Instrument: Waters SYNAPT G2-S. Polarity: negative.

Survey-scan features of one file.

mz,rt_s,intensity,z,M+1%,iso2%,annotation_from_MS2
365.193,485,5.6e3,1,30,-,
835.434,485,5.0e3,1,51,22,
293.210,490,2.6e4,1,18,-,
361.196,490,5.5e3,-,-,-,
509.212,490,5.0e3,1,34,91,
487.231,493,3.8e4,1,26,9,
315.251,493,3.1e4,-,-,-,
333.168,493,9.9e3,1,17,-,
342.135,498,1.7e4,1,17,-,
447.129,502,7.6e3,1,25,-,
363.178,502,5.6e3,-,-,-,
564.323,505,6.6e5,1,26,-,
476.273,505,3.3e5,1,22,-,C23H44NO7P [M-H]-
504.304,505,2.9e5,-,-,-,
295.226,505,1.3e5,1,17,-,
279.231,505,2.7e4,-,-,-,
723.370,505,2.0e4,-,-,-,
363.212,505,9.6e3,-,-,-,
317.210,510,7.9e3,-,-,-,
433.231,510,5.0e3,1,26,-,
293.210,514,1.8e4,-,-,-,
540.324,519,4.7e5,-,-,-,
480.304,519,2.3e5,-,-,-,
452.273,519,5.1e4,-,-,-,
595.281,519,1.1e4,1,31,26,
255.232,519,1.1e4,-,-,-,
301.155,522,6.6e4,1,15,-,
297.241,522,9.3e3,1,21,-,
369.141,522,5.0e3,-,-,-,
566.338,527,1.5e5,-,-,-,
295.225,527,6.6e4,1,19,-,
478.288,527,1.6e4,-,-,-,
363.212,527,7.6e3,1,24,-,
281.246,527,5.1e3,-,-,-,
309.171,531,5.9e3,1,15,-,
347.183,534,4.1e4,1,20,-,
299.257,534,2.0e4,1,18,-,
415.244,551,8.3e4,1,25,-,
311.166,551,5.7e4,1,18,6,C17H27O3S-
361.198,551,5.3e4,-,-,-,
327.125,559,1.3e5,-,-,-,
271.227,559,1.5e4,-,-,-,
413.230,559,5.0e3,-,-,-,
429.261,563,2.0e4,-,-,-,
353.140,568,8.2e4,-,-,-,
351.215,568,3.2e4,1,22,-,
379.155,571,7.0e5,1,27,-,
279.231,571,9.8e4,-,-,-,
116.928,571,3.8e4,-,-,-,
365.230,580,1.1e4,-,-,-,
431.188,580,6.1e3,1,40,19,
355.155,584,1.1e6,1,24,-,
353.160,584,4.0e4,-,-,-,
255.231,584,1.0e4,-,-,-,
381.170,588,1.3e6,1,27,6,
134.894,588,1.8e4,-,-,-,
136.891,588,8.1e3,-,-,-,
369.170,596,2.1e4,-,-,-,
112.985,596,6.8e3,-,-,-,
383.185,608,2.0e5,1,27,6,
248.959,616,5.8e3,-,-,-,
805.519,628,1.3e4,-,-,-,
100.934,633,8.1e3,-,-,-,
317.173,684,6.7e4,1,19,2,
836.567,684,5.2e4,1,47,15,
776.547,684,7.8e3,1,49,13,
421.221,689,9.5e4,1,19,7,
293.177,717,1.8e4,1,15,2,
331.189,764,2.0e4,1,22,4,
325.182,793,3.7e4,1,21,5,C18H29O3S-
332.919,796,9.0e3,-,-,-,
400.905,796,7.8e3,-,-,-,
620.836,796,6.8e3,-,-,-,
552.850,796,6.2e3,-,-,-,
484.865,796,5.6e3,1,8,-,
772.783,796,5.4e3,-,-,-,
264.933,796,5.2e3,-,-,-,
704.796,796,5.1e3,-,-,-,
248.959,801,3.1e4,1,5,3,
112.986,801,2.7e4,-,-,-,
316.946,801,2.2e4,1,6,2,
384.932,801,1.2e4,1,10,-,
180.973,801,1.1e4,-,-,-,
468.891,801,9.9e3,1,9,14,
536.877,801,8.8e3,-,-,-,
452.917,801,8.3e3,1,7,-,
604.863,801,7.8e3,-,-,-,
688.823,801,6.4e3,-,-,-,
756.809,801,6.3e3,-,-,-,
520.904,801,5.5e3,-,-,-,
840.769,801,5.4e3,1,24,28,
672.848,801,5.0e3,-,-,-,
824.795,801,4.8e3,-,-,-,
836.568,805,8.5e3,1,51,-,
341.107,805,6.0e3,-,-,-,
116.929,817,1.1e4,-,-,-,
258.990,821,1.4e4,1,13,4,
199.996,825,1.1e4,2,16,-,
